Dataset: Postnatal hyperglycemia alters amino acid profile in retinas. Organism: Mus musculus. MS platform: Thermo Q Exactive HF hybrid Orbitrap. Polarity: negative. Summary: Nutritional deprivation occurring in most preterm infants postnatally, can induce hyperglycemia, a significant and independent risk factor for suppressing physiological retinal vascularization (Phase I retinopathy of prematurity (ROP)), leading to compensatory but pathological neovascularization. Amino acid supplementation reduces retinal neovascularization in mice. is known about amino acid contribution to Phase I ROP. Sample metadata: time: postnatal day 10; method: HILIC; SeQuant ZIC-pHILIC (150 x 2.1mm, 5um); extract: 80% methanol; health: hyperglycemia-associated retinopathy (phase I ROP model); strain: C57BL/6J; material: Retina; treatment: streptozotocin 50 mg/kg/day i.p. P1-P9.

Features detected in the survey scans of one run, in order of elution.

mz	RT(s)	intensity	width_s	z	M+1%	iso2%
210.0433	322	9.7e4	24	-	-	-
121.0282	322	3.2e4	22	-	-	-
220.0641	325	3.5e4	29	-	-	-
249.9996	326	4.8e4	21	-	-	-
165.9791	326	3.2e4	11	-	-	-
167.0162	326	3.1e4	18	-	-	-
111.0396	326	2.0e4	8	-	-	-
289.9924	326	1.9e4	18	-	-	-
206.0095	328	8.7e4	18	-	-	-
166.0555	328	4.3e4	15	-	-	-
311.9743	328	3.7e4	18	-	-	-
271.9818	329	3.3e4	19	-	-	-
355.0247	331	4.0e4	13	-	-	-
229.1437	331	3.2e4	25	-	-	-
114.0673	331	2.0e4	25	-	-	-
250.9949	331	1.8e4	19	-	-	-
339.9826	332	8.6e4	18	1	9	12
252.0871	332	7.9e4	24	1	14	-
172.9933	333	2.9e4	16	-	-	-
184.0619	336	3.6e4	28	-	-	-
135.0300	336	3.1e4	11	-	-	-
230.1390	336	2.1e4	26	-	-	-
84.0442	336	1.9e4	37	-	-	-
128.9406	337	2.1e4	15	-	-	-
162.0219	339	1.4e5	22	1	6	-
151.0113	339	5.7e4	16	-	-	-
121.0282	339	3.3e4	57	-	-	-
110.9973	339	2.9e4	12	-	-	-
94.9625	339	2.1e4	46	-	-	-
186.1489	339	1.9e4	23	-	-	-
433.1141	340	1.4e5	9	1	15	-
192.0325	340	4.6e4	26	-	-	-
115.0388	341	1.4e5	30	1	5	-
292.1397	341	4.1e4	22	-	-	-
376.1221	341	2.2e4	24	-	-	-
378.1162	341	1.9e4	11	-	-	-
103.0574	344	4.3e4	8	-	-	-
103.0197	344	4.2e4	11	-	-	-
134.0175	344	2.8e4	11	-	-	-
220.0389	344	1.8e4	19	-	-	-
147.0664	345	9.4e4	12	-	-	-
134.0737	345	3.4e4	15	-	-	-
135.0300	345	2.7e4	7	-	-	-
119.0351	345	1.8e4	11	-	-	-
106.0204	347	3.8e4	7	-	-	-
160.0619	347	3.4e4	8	-	-	-
185.0823	347	2.6e4	11	-	-	-
232.9239	347	2.5e4	23	-	-	-
329.0846	349	1.5e5	17	-	-	-
288.0710	349	1.1e5	20	1	11	-
176.0376	349	6.5e4	23	-	-	-
302.0656	349	5.3e4	17	-	-	-
135.0429	349	4.9e4	20	-	-	-
235.0751	349	3.9e4	24	1	15	-
111.0076	349	2.8e4	81	-	-	-
217.1185	349	2.0e4	23	-	-	-
304.0627	349	1.9e4	17	-	-	-
350.0714	351	1.0e5	20	1	11	-
328.0635	351	8.8e4	20	1	10	-
533.1861	351	7.3e4	16	1	25	-
305.9772	351	4.5e4	18	-	-	-
456.1303	351	4.3e4	13	-	-	-
332.0608	351	2.6e4	14	-	-	-
223.0751	351	2.3e4	12	-	-	-
190.0363	351	2.2e4	21	-	-	-
259.9582	352	3.2e4	21	-	-	-
403.1159	352	2.5e4	13	-	-	-
134.0181	354	3.3e4	16	-	-	-
131.0701	355	9.1e4	22	-	-	-
155.0450	355	4.8e4	21	-	-	-
153.9932	355	4.7e4	22	-	-	-
160.0601	355	2.7e4	18	-	-	-
211.0151	355	1.8e4	26	-	-	-
136.0183	357	1.5e5	18	-	-	-
485.2000	357	1.4e5	16	1	19	-
193.9859	357	3.4e4	24	-	-	-
202.1075	357	2.0e4	25	-	-	-
106.0594	359	4.2e4	12	-	-	-
187.0616	359	3.6e4	17	-	-	-
106.0205	359	2.9e4	11	-	-	-
237.0543	359	1.9e4	25	-	-	-
195.0323	361	3.0e4	19	-	-	-
215.9940	361	2.5e4	21	-	-	-
373.1048	361	2.4e4	15	-	-	-
287.0138	361	2.2e4	16	-	-	-
281.0986	363	9.4e4	21	1	10	-
236.0921	363	3.8e4	25	-	-	-
254.0794	363	1.9e4	25	-	-	-
110.9745	364	1.4e5	13	-	-	-
218.1602	364	5.6e4	19	-	-	-
218.0458	364	4.3e4	14	-	-	-
134.0745	364	1.8e4	10	-	-	-
134.0185	365	1.8e4	10	-	-	-
322.0766	366	4.3e4	21	-	-	-
223.0752	366	2.4e4	14	-	-	-
94.9630	366	2.0e4	11	-	-	-
267.0665	366	1.9e4	10	-	-	-
309.1121	368	1.1e5	23	1	15	-
262.0667	368	1.1e5	22	1	10	-
392.0684	368	9.1e4	17	-	-	-
189.0030	368	7.6e4	23	-	-	-
146.0810	368	7.0e4	22	-	-	-
274.1114	368	6.9e4	27	-	-	-
343.1176	368	5.2e4	13	-	-	-
459.1958	368	3.5e4	17	1	26	-
346.0491	368	3.3e4	21	-	-	-
219.0997	368	2.6e4	23	-	-	-
161.0080	368	2.0e4	25	-	-	-
210.9852	368	1.9e4	25	-	-	-
231.1342	368	1.9e4	18	-	-	-
71.0126	369	6.2e4	23	-	-	-
144.0290	369	4.3e4	19	-	-	-
197.0419	369	3.4e4	18	-	-	-
196.1333	369	2.2e4	29	-	-	-
368.0311	369	1.9e4	17	-	-	-
110.9567	371	7.1e4	13	-	-	-
122.0235	371	1.9e4	54	-	-	-
131.0350	373	1.8e5	8	-	-	-
147.0664	373	8.9e4	26	-	-	-
180.0404	373	1.8e4	21	-	-	-
133.0507	374	1.6e5	9	1	5	-
160.0617	374	3.3e4	25	-	-	-
215.1280	374	2.1e4	28	-	-	-
173.0458	374	2.0e4	21	-	-	-
188.0552	375	5.2e4	17	-	-	-
75.0187	375	2.2e4	12	-	-	-
301.0719	377	6.1e4	11	-	-	-
385.1283	377	5.1e4	12	1	14	-
316.1045	377	2.7e4	11	-	-	-
161.9677	377	2.7e4	16	-	-	-
400.1608	377	2.5e4	11	-	-	-
302.0643	377	2.1e4	9	-	-	-
187.9988	382	1.2e5	15	-	-	-
148.0062	382	5.8e4	17	-	-	-
227.9916	382	5.1e4	15	-	-	-
339.9826	382	4.8e4	13	-	-	-
355.0154	382	3.1e4	9	-	-	-
135.0300	382	3.0e4	38	-	-	-
167.0162	382	3.0e4	21	-	-	-
355.0247	382	2.8e4	13	1	28	-
462.1725	382	2.6e4	11	-	-	-
370.0574	382	2.6e4	16	-	-	-
308.9963	382	1.9e4	12	-	-	-
84.9499	383	1.8e5	12	-	-	-
190.0169	383	1.3e5	17	-	-	-
164.0566	383	1.2e5	19	1	9	28
88.0392	383	1.2e5	30	-	-	-
95.9789	383	9.0e4	146	-	-	-
216.0869	383	6.7e4	22	-	-	-
181.0945	383	4.5e4	13	-	-	-
243.0245	383	4.0e4	13	-	-	-
293.9637	383	2.9e4	12	-	-	-
183.0562	383	2.7e4	18	-	-	-
249.9996	383	2.6e4	11	-	-	-
203.0316	385	1.0e5	15	1	7	-
163.0389	386	8.6e4	19	-	-	-
278.1239	387	2.4e4	20	-	-	-
135.0439	389	1.3e5	19	1	8	7
106.0199	389	4.5e4	44	-	-	-
173.0459	389	1.9e4	15	-	-	-
167.0338	390	2.7e4	15	-	-	-
231.0438	390	2.2e4	23	-	-	-
349.0260	390	1.8e4	20	-	-	-
305.0362	391	1.2e5	17	1	12	-
110.9974	391	1.2e5	10	-	-	-
118.9170	391	5.1e4	7	-	-	-
434.0870	391	4.7e4	13	-	-	-
447.1016	391	3.9e4	14	-	-	-
204.0325	391	3.0e4	19	-	-	-
371.0080	391	2.8e4	14	-	-	-
392.0766	391	2.0e4	13	-	-	-
187.1077	391	1.9e4	24	-	-	-
106.9796	391	1.9e4	17	-	-	-
116.9272	393	5.3e4	51	-	-	-
432.0688	393	3.6e4	14	-	-	-
210.0433	393	2.7e4	16	-	-	-
144.0654	393	2.6e4	21	-	-	-
243.1287	395	4.8e4	8	-	-	-
106.0591	395	3.4e4	10	-	-	-
181.0925	395	3.3e4	13	-	-	-
460.1570	395	2.9e4	15	-	-	-
448.1027	395	2.8e4	13	-	-	-
111.0392	396	8.9e4	10	-	-	-
112.0157	396	6.8e4	10	-	-	-
531.0954	396	5.8e4	14	-	-	-
434.1409	396	2.2e4	15	-	-	-
327.0441	397	1.8e5	20	-	-	-
422.0871	397	1.5e5	18	1	17	-
242.9926	397	5.8e4	12	-	-	-
435.0887	397	4.5e4	25	1	22	-
103.0198	397	3.7e4	16	-	-	-
94.9625	397	2.9e4	44	-	-	-
296.0995	397	2.1e4	19	-	-	-
509.1134	399	1.6e5	15	1	23	5
110.0235	399	8.3e4	22	-	-	-
515.1086	399	6.5e4	15	1	19	-
142.0497	399	6.4e4	22	-	-	-
244.0587	399	4.8e4	22	-	-	-
454.1496	399	3.5e4	23	-	-	-
152.0341	399	2.6e4	18	-	-	-
304.0782	399	2.4e4	21	-	-	-
140.0341	399	2.0e4	23	-	-	-
133.0507	401	1.8e5	20	-	-	-
157.0508	401	1.1e5	38	-	-	-
112.0158	401	8.1e4	13	-	-	-
135.0664	401	4.7e4	9	-	-	-
84.0191	401	4.6e4	6	-	-	-
301.1400	401	4.4e4	23	-	-	-
117.0194	401	4.0e4	10	-	-	-
161.0457	401	3.8e4	18	-	-	-
386.1201	401	3.6e4	13	-	-	-
103.0579	401	3.4e4	15	-	-	-
104.0242	401	3.1e4	8	-	-	-
341.0386	401	3.0e4	23	-	-	-
201.0771	401	3.0e4	10	-	-	-
413.1674	401	2.9e4	22	-	-	-
139.0501	401	2.7e4	29	-	-	-
173.0941	401	2.6e4	9	-	-	-
309.0335	401	2.4e4	16	-	-	-
96.9836	401	2.0e4	42	-	-	-
591.1055	401	1.9e4	16	-	-	-
123.0663	401	1.8e4	19	-	-	-
298.1056	402	6.6e4	19	-	-	-
200.0554	402	5.6e4	19	-	-	-
125.8991	402	4.5e4	107	-	-	-
430.1225	402	4.4e4	15	-	-	-
542.1756	402	4.3e4	16	-	-	-
103.0202	402	3.2e4	8	-	-	-
494.1212	402	2.6e4	16	-	-	-
125.8978	402	2.6e4	33	-	-	-
495.1173	404	8.0e4	16	1	20	-
222.8663	404	2.0e4	19	-	-	-
91.0288	405	1.6e5	8	-	-	-
118.9170	405	6.4e4	8	-	-	-
381.0060	405	2.7e4	26	-	-	-
394.0921	406	1.5e5	16	1	14	-
111.0395	406	1.1e5	7	-	-	-
150.0218	406	9.5e4	18	-	-	-
433.0730	406	7.0e4	23	1	20	-
424.1028	406	6.1e4	20	-	-	-
423.0642	406	4.1e4	13	-	-	-
481.1936	406	3.8e4	20	-	-	-
572.1146	406	3.5e4	15	-	-	-
348.0680	406	3.1e4	19	-	-	-
322.9880	406	3.0e4	26	-	-	-
289.1401	406	2.5e4	22	-	-	-
417.1642	406	2.4e4	12	-	-	-
360.9977	406	2.3e4	20	-	-	-
292.1397	406	2.2e4	16	-	-	-
250.0748	406	2.0e4	19	-	-	-
667.1346	406	1.9e4	10	-	-	-
110.9971	408	8.9e4	5	-	-	-
425.0129	408	2.9e4	11	-	-	-
94.9958	408	2.8e4	13	-	-	-
559.1029	408	2.8e4	14	-	-	-
588.1439	408	2.7e4	10	-	-	-
328.0447	409	1.2e5	20	1	11	-
173.0945	409	8.6e4	17	-	-	-
324.9860	409	2.8e4	28	-	-	-
140.0705	409	2.4e4	21	-	-	-
255.0439	409	2.2e4	14	-	-	-
147.0439	411	1.5e5	17	-	-	-
218.1026	411	1.3e5	9	-	-	-
201.0566	411	1.2e5	6	-	-	-
350.1088	411	7.8e4	25	-	-	-
180.0325	411	7.5e4	29	-	-	-
242.9943	411	2.8e4	9	-	-	-
333.0936	411	2.6e4	14	-	-	-
322.0916	412	1.6e5	14	1	18	-
89.0374	412	1.4e5	7	-	-	-
164.1090	412	7.3e4	13	-	-	-
340.0829	412	5.0e4	7	-	-	-
406.0919	412	2.6e4	11	-	-	-
410.1564	412	2.0e4	10	-	-	-
381.1158	414	5.9e4	13	-	-	-
120.0441	414	3.6e4	18	-	-	-
380.0972	414	2.8e4	13	-	-	-
479.1515	414	2.0e4	7	-	-	-
135.0008	415	1.2e5	16	-	-	-
157.0507	415	6.9e4	10	-	-	-
437.0672	415	4.9e4	10	-	-	-
332.1189	415	4.0e4	14	-	-	-
338.0365	415	3.4e4	18	-	-	-
258.0785	415	2.2e4	8	-	-	-
300.1097	416	1.5e5	10	-	-	-
250.1078	416	6.7e4	17	-	-	-
480.1122	416	6.6e4	14	-	-	-
223.9631	416	3.9e4	22	-	-	-
165.0676	416	3.0e4	20	-	-	-
294.0487	416	2.5e4	16	-	-	-
310.1370	416	2.3e4	7	-	-	-
233.1539	416	2.1e4	79	-	-	-
271.0692	418	1.7e5	14	-	-	-
451.0718	418	1.1e5	14	-	-	-
346.1186	418	7.1e4	17	-	-	-
329.0363	418	5.8e4	15	-	-	-
222.8699	418	5.3e4	12	-	-	-
287.0703	418	4.1e4	31	-	-	-
309.0252	418	4.0e4	13	-	-	-
504.1395	418	2.8e4	16	-	-	-
133.8857	418	2.8e4	19	-	-	-
308.0731	418	2.4e4	8	-	-	-
609.0929	418	2.3e4	7	-	-	-
78.2935	418	2.0e4	7	-	-	-
638.1333	418	2.0e4	10	-	-	-
135.0587	419	1.7e5	17	-	-	-
68.0129	419	6.5e4	11	-	-	-
84.0191	419	6.4e4	8	-	-	-
162.0773	419	6.3e4	9	-	-	-
308.9960	419	5.8e4	18	-	-	-
106.0203	419	5.5e4	15	-	-	-
125.0343	419	4.8e4	14	-	-	-
229.0831	419	4.1e4	21	-	-	-
69.0081	419	3.4e4	11	-	-	-
201.0883	419	3.4e4	8	-	-	-
274.0750	419	2.6e4	16	-	-	-
223.0386	420	1.8e5	6	-	-	-
129.0179	420	1.2e5	5	-	-	-
89.2554	420	4.0e4	14	-	-	-
94.9960	420	3.8e4	36	-	-	-
186.9972	420	3.7e4	9	-	-	-
134.0222	420	2.1e4	18	-	-	-
118.0397	422	1.8e5	7	-	-	-
172.0617	422	1.6e5	7	-	-	-
162.0661	422	1.6e5	6	-	-	-
123.0551	422	1.6e5	6	-	-	-
108.0191	422	1.6e5	6	-	-	-
189.0771	422	1.5e5	9	-	-	-
149.0456	422	1.5e5	6	-	-	-
173.0821	422	1.4e5	6	-	-	-
202.0725	422	1.4e5	7	-	-	-
134.0347	422	1.4e5	7	-	-	-
138.0660	422	1.3e5	6	-	-	-
216.0881	422	1.2e5	9	-	-	-
116.0240	422	1.2e5	6	-	-	-
190.0723	422	1.2e5	9	-	-	-
184.0616	422	1.2e5	9	-	-	-
161.0454	422	1.1e5	6	-	-	-
144.0554	422	1.1e5	6	-	-	-
96.0554	422	1.1e5	6	-	-	-
213.0885	422	1.1e5	6	-	-	-
95.0238	422	1.1e5	8	-	-	-
187.0614	422	1.1e5	8	-	-	-
161.0821	422	1.1e5	8	-	-	-
228.0884	422	1.0e5	8	-	-	-
107.0238	422	9.7e4	6	-	-	-
154.0609	422	9.7e4	8	-	-	-
225.0886	422	9.6e4	8	-	-	-
158.0460	422	9.0e4	8	-	-	-
214.0725	422	9.0e4	10	-	-	-
135.0661	422	8.6e4	8	-	-	-
200.0931	422	8.6e4	8	-	-	-
97.0395	422	8.5e4	14	-	-	-
134.0711	422	8.4e4	11	-	-	-
243.0992	422	8.2e4	9	-	-	-
106.0595	422	7.7e4	9	-	-	-
212.0932	422	7.6e4	8	-	-	-
201.0771	422	7.5e4	8	-	-	-
160.0505	422	7.4e4	10	-	-	-
165.0769	422	7.4e4	26	-	-	-
108.0384	422	7.2e4	8	-	-	-
89.2541	422	7.1e4	16	-	-	-
164.0453	422	7.0e4	8	-	-	-
185.0821	422	6.9e4	5	-	-	-
191.0928	422	6.9e4	14	-	-	-
174.0774	422	6.8e4	6	-	-	-
218.1037	422	6.7e4	8	-	-	-
117.0193	422	6.4e4	8	-	-	-
211.0729	422	6.1e4	8	-	-	-
187.0726	422	6.0e4	6	-	-	-
133.0588	422	5.9e4	13	-	-	-
164.0817	422	5.8e4	9	-	-	-
151.0613	422	5.7e4	8	-	-	-
183.0665	422	5.6e4	11	-	-	-
166.0609	422	5.6e4	8	-	-	-
137.0456	422	5.5e4	8	-	-	-
152.0453	422	5.4e4	10	-	-	-
146.0347	422	5.3e4	12	-	-	-
188.0566	422	5.2e4	8	-	-	-
110.0428	422	5.2e4	9	-	-	-
173.0457	422	5.1e4	17	-	-	-
108.0554	422	5.0e4	9	-	-	-
91.0295	422	4.9e4	15	-	-	-
193.0720	422	4.8e4	10	-	-	-
142.0398	422	4.7e4	8	-	-	-
93.0081	422	4.7e4	10	-	-	-
237.0884	422	4.3e4	14	-	-	-
119.0238	422	4.1e4	9	-	-	-
318.0815	422	3.9e4	9	-	-	-
119.0601	422	3.8e4	10	-	-	-
112.0391	422	3.7e4	18	-	-	-
176.0567	422	3.2e4	8	-	-	-
225.0620	422	3.1e4	13	-	-	-
126.0296	422	3.1e4	18	-	-	-
134.0585	422	3.0e4	8	-	-	-
282.1104	422	2.9e4	10	-	-	-
205.0721	422	2.8e4	10	-	-	-
114.0231	422	2.4e4	18	-	-	-
188.0602	423	7.8e4	11	-	-	-
269.9786	423	5.3e4	15	-	-	-
